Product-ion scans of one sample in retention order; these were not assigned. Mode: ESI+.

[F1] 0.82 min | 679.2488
337.1006|355,
338.0698|62,
338.1136|124,
365.1367|999,
366.1088|86,
366.1488|163

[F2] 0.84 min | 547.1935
231.0751|93,
233.0749|226,
234.0808|57,
241.0646|51,
337.0995|999,
338.1038|342,
339.0996|86

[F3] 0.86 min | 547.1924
208.9795|49,
233.0771|243,
234.0951|59,
275.0636|45,
319.1978|47,
337.0176|86,
337.1049|999,
338.1126|264,
405.0593|41,
407.0576|46,
439.0373|44

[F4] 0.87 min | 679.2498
164.0698|43,
306.1311|47,
337.1065|870,
338.1014|94,
339.1010|66,
365.0622|68,
365.1375|999,
366.1341|264

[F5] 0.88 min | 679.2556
337.0592|44,
337.1051|489,
338.1124|81,
365.1356|999,
366.1320|198

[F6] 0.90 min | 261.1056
260.9613|67,
261.0502|104,
261.1072|999,
261.4554|35

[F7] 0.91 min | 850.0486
247.9215|91,
248.9026|83,
254.9489|96,
299.9349|109,
340.9113|87,
359.9299|104,
541.9532|86,
675.9525|246,
695.9496|99,
807.8461|102,
808.0073|999,
808.9229|167,
808.9974|304,
850.0505|411

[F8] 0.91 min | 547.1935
115.9595|52,
200.9831|53,
223.0208|47,
233.0791|198,
337.1038|999,
338.0603|60,
338.0950|150,
362.9655|51,
366.1157|50,
384.0899|53

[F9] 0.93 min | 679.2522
149.0620|51,
233.0782|72,
337.1032|682,
338.0417|42,
338.0745|72,
338.1079|135,
365.0375|65,
365.1350|999,
366.1393|147,
367.1530|45,
371.8379|49,
462.1313|48,
502.9101|42,
629.2645|59

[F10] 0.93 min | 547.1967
231.1560|80,
233.0862|306,
301.1014|61,
309.0534|63,
335.2257|62,
337.0183|62,
337.1040|999,
338.1095|460,
365.1352|61,
387.0312|72,
407.0650|99,
415.0421|105,
526.2078|55,
528.1075|88

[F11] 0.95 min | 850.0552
270.9167|95,
299.9256|131,
319.9507|90,
328.7380|94,
360.9354|98,
563.9693|184,
635.9703|81,
636.2904|84,
655.9709|97,
675.9869|109,
807.8838|159,
807.9927|999,
808.9506|217,
809.0018|321

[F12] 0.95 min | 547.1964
183.9779|57,
233.0807|187,
234.0724|47,
235.0125|47,
282.9885|61,
307.1149|63,
336.9392|42,
336.9777|50,
337.0429|135,
337.1085|999,
338.0827|64,
502.0008|47

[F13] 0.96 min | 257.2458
111.0825|253,
157.0901|170,
163.0660|288,
171.1409|196,
239.2387|214,
240.1269|105,
252.2764|65,
257.2497|999

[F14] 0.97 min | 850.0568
245.9347|131,
299.8996|93,
317.9362|95,
328.9778|97,
337.9322|128,
368.9888|105,
451.1095|121,
563.9648|108,
675.9484|116,
675.9794|151,
807.8748|98,
808.0028|999,
809.0096|229,
850.0446|405

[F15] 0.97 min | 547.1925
233.0831|90,
283.0352|63,
290.0149|64,
337.0975|999,
338.0802|225,
338.1175|219,
339.1196|77,
365.1208|47,
407.0605|42,
545.1890|67

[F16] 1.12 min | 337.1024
277.0367|999,
319.2913|803,
335.1169|540

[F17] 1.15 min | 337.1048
291.0784|27,
337.1056|999

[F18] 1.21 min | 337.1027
161.0564|33,
337.1068|999

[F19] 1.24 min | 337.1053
303.7722|33,
337.1025|999

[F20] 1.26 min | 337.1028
136.0347|48,
337.1064|999

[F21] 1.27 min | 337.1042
197.0795|85,
337.1023|999

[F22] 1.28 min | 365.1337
365.0953|272,
365.1405|999

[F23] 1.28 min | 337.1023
331.2329|75,
337.1031|999

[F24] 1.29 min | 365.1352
222.7079|48,
365.1361|999

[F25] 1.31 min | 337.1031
297.1213|86,
337.1008|999

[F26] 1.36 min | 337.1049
171.3139|97,
337.1013|999

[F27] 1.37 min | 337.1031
335.5561|999

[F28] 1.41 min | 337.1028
86.0958|125,
223.0536|79,
337.1044|999

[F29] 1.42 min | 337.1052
337.0592|143,
337.1021|999

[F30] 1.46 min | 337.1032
311.1904|73,
337.1023|999

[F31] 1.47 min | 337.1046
311.1229|999

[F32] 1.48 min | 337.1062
336.3501|21,
337.0520|168,
337.1029|999,
337.4628|80

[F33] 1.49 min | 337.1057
335.1847|44,
337.1081|999

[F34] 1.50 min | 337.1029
229.1472|63,
337.1046|999

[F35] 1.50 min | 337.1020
183.0992|40,
337.1038|999

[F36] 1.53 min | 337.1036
336.1835|67,
337.0606|228,
337.1039|999,
337.2472|65,
337.3409|37

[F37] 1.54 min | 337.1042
179.0748|60,
337.1075|999

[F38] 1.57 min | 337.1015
155.0346|107,
318.0659|75,
337.0995|999

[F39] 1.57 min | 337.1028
297.7760|101,
337.1009|999

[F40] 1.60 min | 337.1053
337.0406|134,
337.1079|999,
337.2546|96,
337.3499|65

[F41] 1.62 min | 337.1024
300.1016|79,
337.1020|999

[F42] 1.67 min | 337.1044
123.5622|46,
337.1049|999

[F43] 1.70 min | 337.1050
181.0727|47,
337.1037|999

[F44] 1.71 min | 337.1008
175.1133|50,
337.0999|999

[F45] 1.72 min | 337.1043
223.0877|999

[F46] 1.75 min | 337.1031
298.6772|130,
337.1016|999

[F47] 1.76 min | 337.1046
133.0865|88,
337.1055|999

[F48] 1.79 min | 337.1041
336.2465|59,
336.9726|124,
337.0259|195,
337.1032|999,
337.2716|27

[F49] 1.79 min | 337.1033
151.1417|125,
337.1069|999

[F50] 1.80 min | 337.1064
267.0513|999

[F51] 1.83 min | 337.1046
181.5719|523,
224.1228|999

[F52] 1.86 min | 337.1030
337.0291|147,
337.0587|164,
337.1013|999,
337.5143|26

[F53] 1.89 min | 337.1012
312.1753|135,
337.1034|999

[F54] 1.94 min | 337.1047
337.0473|83,
337.1036|999

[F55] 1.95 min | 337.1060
336.9665|117,
337.1048|999

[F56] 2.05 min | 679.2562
303.0804|151,
337.0948|500,
338.0707|116,
338.1099|118,
365.0446|176,
365.1381|999,
366.1304|172,
367.1112|111,
367.1400|104,
367.1643|116,
368.1552|179,
421.1649|109,
447.8541|90,
519.2182|107

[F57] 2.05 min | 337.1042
213.0535|43,
337.1049|999

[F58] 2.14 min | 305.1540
305.0594|144,
305.1035|116,
305.1595|999

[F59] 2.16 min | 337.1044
336.2068|104,
336.9448|65,
337.1060|999,
337.2401|51

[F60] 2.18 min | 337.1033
324.0088|999

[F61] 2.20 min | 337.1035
208.8042|61,
315.8481|51,
335.1288|72,
337.1003|999

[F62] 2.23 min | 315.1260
105.0010|160,
105.0336|92,
123.1132|151,
149.0145|94,
149.0605|999,
167.0260|121,
167.0535|79,
197.0811|83,
209.0560|110,
209.0793|225,
219.0541|81,
281.0873|140,
297.2648|88,
299.1014|72

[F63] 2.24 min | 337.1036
257.0445|98,
300.1021|48,
313.9640|90,
335.1751|82,
337.1002|999

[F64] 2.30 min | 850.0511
175.9919|308,
214.9512|420,
230.9147|224,
255.8012|205,
267.0072|266,
267.0521|224,
320.9304|210,
437.0953|275,
585.2729|229,
675.9973|219,
807.9009|238,
807.9597|630,
808.0072|999,
850.0504|840

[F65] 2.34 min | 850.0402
161.1049|121,
227.9255|137,
359.9348|117,
441.9936|103,
494.5860|127,
675.8822|137,
675.9321|103,
675.9695|135,
695.8926|121,
790.0132|105,
807.9249|260,
807.9999|999,
808.9903|238,
850.0425|195

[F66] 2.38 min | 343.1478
105.0345|375,
105.1114|69,
160.0352|191,
163.0211|233,
163.0429|217,
163.0758|999,
164.0728|131,
164.0919|46,
177.1250|125,
301.8480|125,
323.1549|122,
327.1449|125,
327.1952|477

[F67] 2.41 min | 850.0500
99.9944|296,
205.0910|230,
267.9940|296,
299.9135|271,
303.1394|201,
309.0683|218,
423.9994|238,
655.9996|206,
675.9570|419,
807.6331|230,
807.9177|395,
808.0076|999,
808.9724|382,
850.0610|781

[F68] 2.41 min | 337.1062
197.1200|25,
243.1790|30,
263.1128|59,
302.1725|49,
321.1206|61,
337.1024|999

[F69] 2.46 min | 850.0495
194.0063|158,
205.0800|203,
235.9680|185,
296.9761|165,
515.9853|161,
636.0942|151,
637.4455|179,
676.0078|168,
735.2715|161,
807.6930|189,
808.0146|999,
808.9595|264,
809.0198|199,
850.0588|316

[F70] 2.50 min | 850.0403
227.9192|147,
232.9357|136,
251.1701|163,
358.1985|144,
391.9473|129,
451.9482|134,
452.7386|163,
563.9500|223,
675.9636|147,
807.9698|430,
808.0136|999,
808.9771|207,
809.0132|157,
850.0520|417

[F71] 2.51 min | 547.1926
147.1268|71,
189.1092|139,
215.0605|65,
233.0837|73,
261.1340|81,
289.1115|73,
317.1429|98,
335.1242|71,
337.0447|142,
337.1039|999,
338.0789|79,
338.1052|68,
359.1069|79,
365.0850|71

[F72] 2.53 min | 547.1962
137.0616|100,
201.7951|98,
267.0536|94,
281.1199|128,
335.0637|94,
336.9748|80,
337.0664|289,
337.1027|999,
338.0883|192,
339.1118|181,
387.1453|96,
481.2261|113,
481.2699|115,
517.1010|142

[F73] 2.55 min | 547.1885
194.0770|86,
220.1159|224,
233.0524|215,
234.0696|141,
243.0912|116,
251.1644|113,
261.7338|67,
318.2302|77,
337.0294|43,
337.0971|999,
338.0696|144,
338.1156|221,
369.0234|95,
415.1996|257

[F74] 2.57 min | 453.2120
163.0786|148,
198.0417|112,
222.0702|128,
226.0803|89,
236.1074|116,
251.0472|185,
267.0539|96,
280.7388|130,
293.0239|121,
359.2440|89,
361.1085|119,
403.0817|123,
451.2132|410,
453.2156|999

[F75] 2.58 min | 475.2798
89.0303|171,
89.0638|402,
133.0776|188,
169.0117|203,
177.1090|235,
284.0727|160,
309.2023|206,
327.1805|171,
399.2023|149,
415.1988|181,
415.2455|999,
416.2399|395,
436.9565|178,
454.1994|178

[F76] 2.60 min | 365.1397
164.0823|669,
190.0551|363,
244.0743|318,
329.2031|556,
351.1451|431,
363.1958|999

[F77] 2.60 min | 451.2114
84.9149|53,
193.1201|72,
272.1020|44,
289.1485|58,
291.1297|13,
295.0895|56,
347.1334|53,
367.1946|40,
393.1427|69,
393.1990|62,
394.1416|48,
419.0161|27,
421.1658|50,
451.2152|999

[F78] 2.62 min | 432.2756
89.0613|145,
133.0907|277,
177.1116|186,
233.0880|118,
234.0761|100,
311.1107|154,
327.1940|137,
367.1140|145,
388.1302|86,
415.0656|113,
415.1833|156,
415.2578|999,
416.2601|118,
432.2708|514

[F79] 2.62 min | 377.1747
149.0609|152,
273.1481|38,
342.1881|99,
355.1674|114,
361.1455|67,
375.1069|123,
377.1793|999

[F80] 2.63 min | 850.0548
228.8807|186,
249.1204|178,
293.1302|157,
366.1006|151,
378.9931|201,
543.9131|137,
676.9952|213,
807.8574|303,
807.9521|670,
808.0014|999,
808.9561|134,
809.0057|347,
809.4733|137,
850.0477|268

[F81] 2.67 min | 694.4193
127.0705|519,
165.0922|639,
183.1174|479,
221.0508|899,
225.0502|759,
426.2509|729,
426.2760|519,
456.2861|479,
470.2778|999,
498.2270|479,
514.3318|500,
516.2090|579,
520.1337|519,
579.2485|669

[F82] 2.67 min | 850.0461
168.0698|123,
175.9690|126,
181.0135|165,
205.0183|178,
233.9730|128,
245.9237|205,
258.9577|200,
267.9454|158,
319.9376|207,
359.8653|168,
361.9397|185,
467.9286|126,
807.8552|200,
808.0040|999

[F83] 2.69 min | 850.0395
232.9056|219,
246.9221|267,
267.0248|390,
268.1585|250,
285.9506|228,
295.1527|298,
359.1305|263,
563.8979|333,
578.2648|245,
583.1780|263,
807.8781|412,
807.9761|999,
808.9973|478,
850.0350|600

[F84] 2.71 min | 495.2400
113.0734|129,
152.0304|123,
193.0481|104,
201.0134|165,
253.0881|102,
283.1627|127,
295.1865|127,
303.1371|125,
317.1176|180,
317.1362|144,
427.1711|155,
437.2436|201,
475.1557|106,
495.2433|999

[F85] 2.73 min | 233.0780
231.5693|42,
233.0812|999

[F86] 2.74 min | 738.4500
199.0679|135,
215.1129|139,
217.0714|148,
235.1777|150,
277.0569|148,
336.1891|139,
365.1443|139,
366.2416|146,
382.2583|119,
429.1372|153,
514.3198|171,
553.1711|205,
558.3490|176,
738.4519|999

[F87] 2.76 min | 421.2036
180.9564|59,
213.1912|56,
217.0141|67,
232.0908|85,
267.1540|56,
269.0798|88,
290.1648|125,
313.0319|72,
331.2068|64,
337.0950|77,
367.1552|56,
375.2107|51,
405.1855|58,
421.2015|999

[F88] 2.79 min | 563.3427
235.0917|199,
265.1069|153,
265.1697|181,
283.0802|132,
337.0911|313,
349.1769|188,
354.2110|164,
365.1406|309,
386.1184|192,
415.1108|178,
503.3123|999,
504.3269|288,
546.3424|188,
560.3112|110

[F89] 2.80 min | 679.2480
169.0877|46,
179.1077|46,
243.0701|60,
318.0273|50,
337.0479|84,
337.1008|843,
363.1282|73,
364.8578|48,
365.1361|999,
365.1838|66,
366.1304|102,
404.1473|45,
445.1825|65,
447.1305|44

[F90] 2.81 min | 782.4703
137.0625|134,
248.1839|129,
283.1417|124,
338.1120|112,
359.1635|126,
410.2703|119,
432.1866|129,
481.1379|159,
516.2714|121,
586.3477|131,
602.3851|218,
602.8333|196,
779.0733|161,
782.4815|999

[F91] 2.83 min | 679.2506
145.0844|62,
177.1294|59,
249.1450|69,
253.1842|65,
281.1432|61,
337.0391|103,
337.1020|650,
338.1028|76,
365.0932|264,
365.1342|999,
366.1185|117,
366.1463|113,
367.1443|95,
506.1791|63

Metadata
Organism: Homo sapiens
Instrument: maXis
Study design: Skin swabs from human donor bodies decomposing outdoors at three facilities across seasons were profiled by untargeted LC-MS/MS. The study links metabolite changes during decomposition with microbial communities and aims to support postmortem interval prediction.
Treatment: decomposition of donor body outdoors
Clinical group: deceased
Material: skin swab
Extract: 80% methanol
Method: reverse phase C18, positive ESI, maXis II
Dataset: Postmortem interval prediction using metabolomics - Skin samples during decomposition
